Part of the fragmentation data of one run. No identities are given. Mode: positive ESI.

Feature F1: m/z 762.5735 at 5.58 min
#Product m/z|intensity
704.522|999
762.573|270
184.074|213

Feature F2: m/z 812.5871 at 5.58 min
#Product m/z|intensity
812.581|999
754.538|973
184.073|282
627.534|237
794.565|181
626.518|30

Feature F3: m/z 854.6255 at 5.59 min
#Product m/z|intensity
836.612|999
577.516|867
184.074|289
626.519|134
377.311|91
837.541|87
794.506|68
837.573|60
755.548|53
796.526|52
755.526|52
363.283|43
625.517|39
796.568|35
754.529|34
363.298|32

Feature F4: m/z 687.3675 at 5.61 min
#Product m/z|intensity
546.456|999
545.450|90
184.073|83
575.497|58
521.471|37
133.087|30

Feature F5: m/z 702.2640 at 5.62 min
#Product m/z|intensity
184.074|999
185.077|141
684.544|59

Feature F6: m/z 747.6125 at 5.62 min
#Product m/z|intensity
689.558|999
184.073|404

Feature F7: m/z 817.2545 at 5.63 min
#Product m/z|intensity
184.072|999
339.288|946
340.292|584
363.294|471
800.557|386
364.293|367
730.527|351
799.584|243
799.604|238
476.311|197
704.518|183
759.578|178
799.646|146
798.557|134
799.552|122
798.614|97
764.542|95
759.545|71
757.454|71
59.065|65
185.080|53
817.249|49
804.564|49
737.484|47
186.072|35
86.097|32

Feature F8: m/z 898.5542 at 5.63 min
#Product m/z|intensity
704.521|999
898.549|211
184.073|132

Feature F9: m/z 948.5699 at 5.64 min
#Product m/z|intensity
754.537|999
948.569|261
184.073|105

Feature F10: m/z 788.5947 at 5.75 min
#Product m/z|intensity
730.536|999
788.592|217
184.074|189
603.526|32

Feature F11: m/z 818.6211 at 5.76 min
#Product m/z|intensity
365.305|999
339.290|964
801.559|396
731.541|136
184.073|99
783.541|89
760.591|68
629.546|57
800.620|51
719.536|31

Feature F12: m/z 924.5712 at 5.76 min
#Product m/z|intensity
730.536|999
924.565|192
184.074|116

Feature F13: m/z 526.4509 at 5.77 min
#Product m/z|intensity
491.411|999
283.227|794
526.451|534
311.258|408
255.196|300
509.417|145
327.204|108
257.211|63
337.278|59
209.193|58
191.181|45
237.227|41
285.240|36
227.167|33
83.089|31

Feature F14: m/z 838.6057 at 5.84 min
#Product m/z|intensity
653.544|999
780.555|633
652.539|174
651.536|107
184.074|98

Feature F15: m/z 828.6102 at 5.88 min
#Product m/z|intensity
828.607|999
810.600|805
184.074|262
770.561|27

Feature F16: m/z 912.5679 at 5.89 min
#Product m/z|intensity
718.537|999
912.561|279
184.074|119

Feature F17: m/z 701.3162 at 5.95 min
#Product m/z|intensity
184.074|999
560.476|379
683.552|89
539.527|49
559.465|43
559.504|38

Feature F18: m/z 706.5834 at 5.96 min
#Product m/z|intensity
184.074|999
185.077|324
186.078|269
187.082|36
688.571|36

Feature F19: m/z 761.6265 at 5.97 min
#Product m/z|intensity
703.575|999
184.074|329

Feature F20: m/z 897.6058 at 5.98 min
#Product m/z|intensity
703.575|999
184.074|208
897.603|188

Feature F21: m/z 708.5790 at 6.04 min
#Product m/z|intensity
184.074|999
185.077|441
186.078|202
706.276|51
125.000|38

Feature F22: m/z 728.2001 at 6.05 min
#Product m/z|intensity
669.447|999
545.454|646
523.473|287
587.493|260
184.073|163
146.982|149
586.492|110
726.183|52
573.486|48
585.488|35
725.550|34

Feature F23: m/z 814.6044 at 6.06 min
#Product m/z|intensity
756.555|999
814.594|312
629.545|215
184.074|176
628.536|30
796.592|30

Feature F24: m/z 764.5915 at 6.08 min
#Product m/z|intensity
623.501|999
706.536|914
184.073|203
337.274|82
339.289|42

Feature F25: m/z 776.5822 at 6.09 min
#Product m/z|intensity
776.571|999
635.503|538
591.534|237
184.073|215
718.538|191

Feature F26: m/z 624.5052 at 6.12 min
#Product m/z|intensity
589.483|999
624.510|964
339.290|412
313.274|316
607.495|183
311.258|105
259.204|67
325.237|41
571.478|39
337.279|38
340.293|36
333.241|31

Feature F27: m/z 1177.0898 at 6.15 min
#Product m/z|intensity
369.352|999
404.388|899
790.745|351
386.377|39

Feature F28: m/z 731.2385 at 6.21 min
#Product m/z|intensity
184.074|999
185.077|150
728.575|69
728.524|41
729.576|30

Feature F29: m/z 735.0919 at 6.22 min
#Product m/z|intensity
184.074|999
185.077|336
186.078|173
125.000|45
720.551|38
732.553|37

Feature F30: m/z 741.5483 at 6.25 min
#Product m/z|intensity
732.554|999
733.558|858
184.074|368
600.507|347
734.559|52
185.076|31

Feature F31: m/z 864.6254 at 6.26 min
#Product m/z|intensity
806.570|999
679.569|398
184.074|139
540.534|113
522.520|94
624.504|85
630.542|36
623.488|36

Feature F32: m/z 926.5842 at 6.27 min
#Product m/z|intensity
732.555|999
926.582|228
184.074|123

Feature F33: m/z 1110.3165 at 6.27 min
#Product m/z|intensity
732.554|999
733.560|834
754.534|548
1110.323|534
755.542|518
184.073|184
721.555|164
720.559|159
756.529|118
734.571|108
734.549|103
722.556|79
756.553|68
695.459|60
696.464|57
756.581|48

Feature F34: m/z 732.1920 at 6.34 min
#Product m/z|intensity
184.073|999
730.208|184
125.000|118
185.069|93
496.339|79
184.963|75
184.851|70
185.170|66
86.098|52
549.487|37
184.867|35
476.313|35

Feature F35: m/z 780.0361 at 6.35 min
#Product m/z|intensity
759.572|999
758.571|700
184.074|697
760.578|398
721.474|307
597.486|266
638.517|100
733.557|81
721.555|73
732.554|73
575.497|67
185.076|67
734.568|42
639.525|32

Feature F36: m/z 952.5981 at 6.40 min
#Product m/z|intensity
758.570|999
952.599|221
184.073|110

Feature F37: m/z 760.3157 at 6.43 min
#Product m/z|intensity
184.074|999
185.077|423
186.078|169
758.135|72
125.000|53

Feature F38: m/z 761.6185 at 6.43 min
#Product m/z|intensity
184.074|999
185.077|446
186.078|323
758.571|56
759.140|55
746.571|54
759.573|52
747.576|46
187.081|45
125.000|32

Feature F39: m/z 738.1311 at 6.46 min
#Product m/z|intensity
575.501|999
597.489|544
695.467|163
265.249|119
339.288|114
576.508|90
720.553|82
717.513|82
308.291|76
164.010|70
732.573|55
184.076|52
599.508|50
247.247|48
280.265|45
339.303|44
237.232|42
219.215|40
736.208|37
311.256|36
120.966|32

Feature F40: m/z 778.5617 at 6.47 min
#Product m/z|intensity
778.555|999
637.519|882
593.549|221
184.073|104
720.556|87

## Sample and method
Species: Homo sapiens
This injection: material: cultured liver cells; method: positive mode QTOF; strain: Huh-7
Dataset: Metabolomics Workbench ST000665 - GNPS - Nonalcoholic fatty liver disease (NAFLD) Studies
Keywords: Metabolomics Workbench, ST000665, MS analysis
MassIVE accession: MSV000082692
